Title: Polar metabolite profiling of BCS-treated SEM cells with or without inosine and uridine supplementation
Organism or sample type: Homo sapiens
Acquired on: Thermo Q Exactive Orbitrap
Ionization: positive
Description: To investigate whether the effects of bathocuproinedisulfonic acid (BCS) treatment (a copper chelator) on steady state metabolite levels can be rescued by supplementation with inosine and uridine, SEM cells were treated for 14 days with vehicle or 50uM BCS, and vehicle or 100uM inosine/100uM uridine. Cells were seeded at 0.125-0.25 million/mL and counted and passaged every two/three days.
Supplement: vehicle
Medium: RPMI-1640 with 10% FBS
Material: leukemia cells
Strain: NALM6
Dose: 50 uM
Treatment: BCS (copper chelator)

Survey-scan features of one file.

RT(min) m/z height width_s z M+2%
9.37 425.053 1.4e5 7 - -
9.37 194.066 1.2e5 16 - -
9.37 349.135 1.0e5 9 - -
9.39 249.045 4.8e5 14 - -
9.39 407.095 3.5e5 17 - -
9.39 266.087 3.2e5 45 - -
9.39 132.029 2.9e5 16 - -
9.39 249.000 2.7e5 17 - -
9.39 241.031 2.3e5 16 - -
9.39 216.050 2.1e5 16 - -
9.39 211.045 1.8e5 16 - -
9.39 288.119 1.5e5 49 - -
9.39 512.056 1.1e5 8 - -
9.40 248.076 7.7e5 16 - -
9.40 314.107 2.5e5 32 - -
9.40 405.113 1.5e5 40 - -
9.40 275.037 1.4e5 16 - -
9.40 182.081 1.3e5 33 - -
9.40 123.080 1.2e5 113 - -
9.40 158.045 1.1e5 49 - -
9.40 420.319 9.9e4 178 - -
9.40 394.145 9.3e4 13 - -
9.40 180.066 9.1e4 12 - -
9.42 291.082 6.4e5 15 - -
9.42 214.082 5.9e5 14 - -
9.42 319.063 5.0e5 58 - -
9.42 337.087 5.0e5 16 - -
9.42 663.453 2.0e5 118 - -
9.42 390.063 1.8e5 53 - -
9.42 451.050 1.8e5 17 - -
9.42 283.045 1.8e5 16 - -
9.42 300.071 1.6e5 15 - -
9.42 209.154 1.4e5 110 - -
9.42 391.086 1.2e5 46 - -
9.42 507.078 1.1e5 10 - -
9.42 226.071 1.0e5 9 - -
9.42 310.310 9.7e4 15 - -
9.44 208.045 4.8e5 27 - -
9.44 442.085 4.4e5 16 - -
9.44 262.103 4.3e5 20 - -
9.44 184.006 2.5e5 22 - -
9.44 141.041 2.5e5 17 - -
9.44 235.056 2.0e5 32 - -
9.44 164.055 2.0e5 34 - -
9.44 307.076 1.7e5 13 - -
9.44 353.107 1.3e5 24 - -
9.44 220.004 1.0e5 6 - -
9.44 315.174 9.3e4 114 - -
9.46 112.039 9.2e5 129 - -
9.46 226.056 8.7e5 10 - -
9.46 204.050 5.5e5 13 - -
9.46 128.143 1.1e5 49 - -
9.46 168.029 1.0e5 13 - -
9.48 221.077 3.3e5 16 - -
9.48 264.071 2.7e5 41 - -
9.48 270.102 2.3e5 226 - -
9.48 379.027 1.5e5 12 - -
9.48 273.071 1.4e5 20 - -
9.48 70.065 1.1e5 20 - -
9.48 708.487 1.0e5 34 - -
9.50 358.097 6.2e5 38 - -
9.50 296.097 6.1e5 39 - -
9.50 409.111 3.4e5 19 - -
9.50 186.062 3.4e5 16 - -
9.50 285.094 2.7e5 209 - -
9.50 607.101 1.9e5 12 - -
9.50 250.056 1.7e5 21 - -
9.50 253.008 1.4e5 14 - -
9.50 131.118 1.3e5 41 - -
9.50 312.114 1.3e5 92 - -
9.50 187.021 1.2e5 7 - -
9.50 130.055 1.0e5 9 - -
9.52 246.985 3.9e5 14 - -
9.52 244.045 1.5e5 23 - -
9.52 382.133 1.2e5 9 - -
9.54 179.064 1.2e5 15 - -
9.54 323.061 1.1e5 12 - -
9.54 152.071 9.1e4 15 - -
9.54 174.128 8.7e4 12 - -
9.54 133.080 8.4e4 16 - -
9.56 236.076 2.4e5 26 - -
9.56 152.034 1.2e5 21 - -
9.56 177.087 1.0e5 10 - -
9.56 782.567 9.8e4 34 - -
9.56 200.056 9.4e4 10 - -
9.56 228.050 7.5e4 8 - -
9.58 484.095 2.7e5 13 - -
9.58 184.049 2.0e5 19 - -
9.58 260.053 1.2e5 13 - -
9.58 209.003 1.2e5 26 - -
9.58 478.083 1.2e5 23 - -
9.58 230.175 1.1e5 111 - -
9.58 167.034 7.9e4 9 - -
9.60 338.076 4.1e5 16 - -
9.60 248.087 1.9e5 21 - -
9.60 303.068 1.5e5 19 - -
9.60 379.086 1.3e5 16 - -
9.60 134.118 1.3e5 36 - -
9.60 548.504 9.3e4 13 - -
9.60 790.621 8.2e4 40 - -
9.60 242.175 7.9e4 8 - -
9.62 243.026 6.3e5 14 - -
9.62 283.018 5.0e5 15 - -
9.62 368.083 2.5e5 23 - -
9.62 145.050 1.9e5 12 - -
9.62 114.066 8.8e4 40 - -
9.62 149.060 8.7e4 14 - -
9.62 161.165 7.5e4 16 - -
9.64 184.142 1.2e5 17 - -
9.64 142.050 1.1e5 23 - -
9.64 257.053 1.0e5 12 - -
9.64 214.099 9.8e4 56 - -
9.66 90.091 2.6e5 164 - -
9.66 357.055 2.0e5 12 - -
9.66 230.077 1.4e5 15 - -
9.66 189.196 1.0e5 88 - -
9.66 83.085 8.6e4 7 - -
9.66 746.604 8.2e4 7 - -
9.66 234.098 7.8e4 5 - -
9.68 158.154 6.0e5 274 - -
9.68 721.506 2.7e5 150 - -
9.68 408.113 1.1e5 33 - -
9.68 123.092 1.1e5 42 - -
9.68 127.039 9.4e4 19 - -
9.68 168.066 7.4e4 12 - -
9.68 130.086 7.2e4 10 - -
9.68 138.019 7.1e4 9 - -
9.68 286.249 7.0e4 8 - -
9.70 444.379 5.0e5 328 - -
9.70 184.067 3.0e5 24 - -
9.70 410.373 1.6e5 98 - -
9.70 431.079 1.3e5 45 - -
9.70 428.384 1.3e5 291 - -
9.70 358.367 8.5e4 21 - -
9.70 492.008 8.4e4 17 - -
9.71 667.122 4.0e5 15 1 -
9.71 246.061 2.0e5 41 - -
9.71 235.105 9.0e4 15 - -
9.71 570.457 6.9e4 20 - -
9.73 444.089 1.9e5 13 - -
9.73 206.055 1.2e5 30 - -
9.73 184.140 1.1e5 23 - -
9.73 166.086 1.0e5 108 - -
9.73 280.066 8.9e4 10 - -
9.73 265.111 8.0e4 23 - -
9.73 172.116 7.3e4 14 - -
9.75 595.203 7.9e5 15 - -
9.75 361.135 2.1e5 55 - -
9.75 329.085 1.1e5 20 - -
9.75 458.307 9.6e4 27 - -
9.75 373.074 7.8e4 19 - -
9.77 231.097 8.5e5 6 - -
9.77 319.077 7.8e5 5 - -
9.77 239.066 5.8e5 5 - -
9.77 303.082 4.4e5 5 - -
9.77 249.108 4.3e5 8 - -
9.77 295.113 3.0e5 8 - -
9.77 339.103 2.8e5 5 - -
9.77 167.082 2.1e5 124 - -
9.77 298.104 1.7e5 17 - -
9.77 442.118 1.6e5 66 - -
9.77 102.066 1.4e5 28 - -
9.77 195.076 1.3e5 26 - -
9.77 413.021 1.1e5 36 - -
9.77 188.128 9.6e4 20 - -
9.77 599.003 9.4e4 29 - -
9.77 245.077 8.9e4 22 - -
9.77 390.103 8.3e4 15 - -
9.77 160.097 7.7e4 30 - -
9.77 237.196 7.4e4 19 - -
9.77 398.095 7.3e4 12 - -
9.77 752.513 7.2e4 12 - -
9.79 347.071 5.0e5 27 - -
9.81 369.053 3.6e5 14 - -
9.81 244.079 3.0e5 13 - -
9.81 447.067 2.9e5 12 - -
9.81 234.077 2.7e5 41 - -
9.81 245.027 1.2e5 16 - -
9.81 276.082 6.9e4 9 - -
9.83 232.043 8.3e5 53 - -
9.83 389.130 6.2e5 15 1 -
9.83 598.000 3.5e5 31 - -
9.83 596.206 2.0e5 15 - -
9.83 442.100 1.2e5 41 - -
9.83 142.948 1.0e5 19 - -
9.83 396.394 8.8e4 12 - -
9.83 333.021 8.7e4 11 - -
9.83 117.102 8.1e4 9 - -
9.83 361.037 7.3e4 14 - -
9.83 163.079 6.6e4 12 - -
9.85 273.037 6.9e5 19 1 -
9.85 317.047 5.1e5 16 - -
9.85 214.032 3.2e5 50 - -
9.85 329.061 2.8e5 24 - -
9.85 230.027 2.4e5 48 - -
9.85 261.037 8.4e4 19 - -
9.85 176.139 7.7e4 20 - -
9.87 299.037 2.1e5 15 - -
9.87 313.029 1.9e5 19 - -
9.87 324.058 1.5e5 14 - -
